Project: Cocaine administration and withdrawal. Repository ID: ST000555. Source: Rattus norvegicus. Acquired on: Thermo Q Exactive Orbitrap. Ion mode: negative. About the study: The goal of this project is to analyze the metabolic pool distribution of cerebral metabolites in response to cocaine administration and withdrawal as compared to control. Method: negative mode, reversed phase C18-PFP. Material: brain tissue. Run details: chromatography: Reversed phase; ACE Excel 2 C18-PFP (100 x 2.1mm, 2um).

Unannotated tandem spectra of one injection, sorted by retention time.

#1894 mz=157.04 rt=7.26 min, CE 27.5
strong (>30%): 157.02
medium (5-30%): 113.00 138.86
weak (<5%): 59.03 86.89 100.73 110.87 111.78 142.02 147.01

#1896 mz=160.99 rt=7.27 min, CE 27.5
strong (>30%): 84.95 100.96 113.07 116.85 129.03 131.02 143.05 161.03
medium (5-30%): 70.91 73.15 83.11 88.85 96.87 98.98 132.94 134.21 141.98 150.85

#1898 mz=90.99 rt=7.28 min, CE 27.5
strong (>30%): 90.92
medium (5-30%): 59.04 70.95
weak (<5%): 89.00

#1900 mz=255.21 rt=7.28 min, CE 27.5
strong (>30%): 211.17 232.02 235.86 236.83 237.92 246.09 247.06 255.19
medium (5-30%): 151.10 165.16 178.99 198.86 222.85 227.22 233.17 233.98 241.06 242.86

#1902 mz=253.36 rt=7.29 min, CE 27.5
strong (>30%): 234.99 253.40
medium (5-30%): 209.02 209.96 230.87 232.23 233.89 235.92 239.10 243.65 244.82

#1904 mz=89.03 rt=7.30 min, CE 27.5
strong (>30%): 88.87
medium (5-30%): 88.06

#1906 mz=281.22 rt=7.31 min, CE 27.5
strong (>30%): 271.54 272.53
medium (5-30%): 205.18 223.03 236.12 237.14 253.05 259.09 261.80 263.08 267.43
weak (<5%): 219.05 281.08

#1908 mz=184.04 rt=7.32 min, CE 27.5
strong (>30%): 89.07 139.06 164.96
medium (5-30%): 93.16 96.92 101.10 108.91 112.74 123.07 124.91 137.05 141.07 152.95 155.10 163.00 166.22 167.06 176.07

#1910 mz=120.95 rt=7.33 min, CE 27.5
strong (>30%): 120.93
medium (5-30%): 77.06
weak (<5%): 92.93

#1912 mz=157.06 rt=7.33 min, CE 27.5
strong (>30%): 157.06
medium (5-30%): 112.94 139.07
weak (<5%): 94.99 101.10 110.94 115.97 116.96 144.90

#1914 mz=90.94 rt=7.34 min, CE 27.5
strong (>30%): 90.92
medium (5-30%): 70.96
weak (<5%): 58.97 88.96

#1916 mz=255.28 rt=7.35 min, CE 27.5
strong (>30%): 236.98 245.93 255.38
medium (5-30%): 164.93 181.29 211.04 214.96 227.05 233.77 234.45 238.76 246.93
weak (<5%): 121.09 251.46

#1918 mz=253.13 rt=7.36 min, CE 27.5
strong (>30%): 234.96
medium (5-30%): 209.06 229.95 230.99 233.94 235.83 243.08 243.97 244.89 252.92
weak (<5%): 192.08

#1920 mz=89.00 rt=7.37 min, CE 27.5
strong (>30%): 88.90

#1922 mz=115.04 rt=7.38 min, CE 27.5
strong (>30%): 114.96
weak (<5%): 58.94 71.05 96.92

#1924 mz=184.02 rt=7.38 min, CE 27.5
strong (>30%): 89.02 138.99 165.07
medium (5-30%): 68.89 92.01 97.10 109.03 124.81 140.08 141.04 153.15 154.44 155.14 166.09
weak (<5%): 93.67 110.99 112.89 123.09

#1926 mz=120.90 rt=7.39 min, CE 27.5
strong (>30%): 120.91
weak (<5%): 76.97 93.00 101.13

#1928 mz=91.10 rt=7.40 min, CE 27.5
strong (>30%): 90.83
medium (5-30%): 58.98 70.90 88.96
weak (<5%): 74.89

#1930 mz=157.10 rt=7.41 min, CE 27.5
strong (>30%): 157.04
medium (5-30%): 113.07 138.96
weak (<5%): 98.67 111.07 114.23 128.00

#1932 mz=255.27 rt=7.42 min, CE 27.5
strong (>30%): 233.04 233.89 235.90 236.90 245.33 246.05 246.91 255.26
medium (5-30%): 149.23 193.17 210.17 211.01 227.91 231.88 237.93 243.05
weak (<5%): 163.23 242.12

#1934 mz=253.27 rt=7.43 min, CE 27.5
strong (>30%): 234.92
medium (5-30%): 193.06 194.14 208.96 231.99 233.84 243.23 244.31 253.06
weak (<5%): 225.78 236.91

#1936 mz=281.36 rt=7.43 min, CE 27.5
strong (>30%): 236.95 252.93 258.10 262.93 263.89 272.13 272.94
medium (5-30%): 171.17 219.00 225.22 237.84 246.13 255.00 259.01 259.96 262.20 268.65 271.02

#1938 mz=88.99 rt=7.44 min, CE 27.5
strong (>30%): 88.92
medium (5-30%): 88.02

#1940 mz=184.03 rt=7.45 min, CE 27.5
strong (>30%): 89.00 139.12 141.07 165.04
medium (5-30%): 57.05 74.93 93.27 108.94 122.15 125.14 138.50 140.01 146.71 153.08 155.23 166.13 167.04 170.02

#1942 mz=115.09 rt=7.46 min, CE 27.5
strong (>30%): 114.96
weak (<5%): 70.99 97.12

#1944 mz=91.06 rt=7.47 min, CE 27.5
strong (>30%): 90.98
medium (5-30%): 70.98
weak (<5%): 59.00 88.99

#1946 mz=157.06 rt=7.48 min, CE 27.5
strong (>30%): 157.12
medium (5-30%): 113.07 138.88
weak (<5%): 88.90 95.03 100.87 112.10 114.10 116.97 124.86 128.00

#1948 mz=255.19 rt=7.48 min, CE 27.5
strong (>30%): 236.94 242.79 255.19
medium (5-30%): 123.16 211.02 233.07 233.92 235.88 238.05 245.75 246.93
weak (<5%): 136.86 153.00 182.28 212.21 223.09 231.68 241.59

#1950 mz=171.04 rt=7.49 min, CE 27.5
strong (>30%): 171.06
medium (5-30%): 125.02 126.03 126.93 151.84 153.18
weak (<5%): 58.82 82.95 97.05 108.91 123.93 128.04 139.04 143.11 143.99 147.95 150.10 154.11

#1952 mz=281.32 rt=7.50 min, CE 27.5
strong (>30%): 258.71 263.06 271.49 272.24 281.58
medium (5-30%): 193.01 236.87 245.36 259.90 261.91 263.91
weak (<5%): 233.05 234.76 272.95
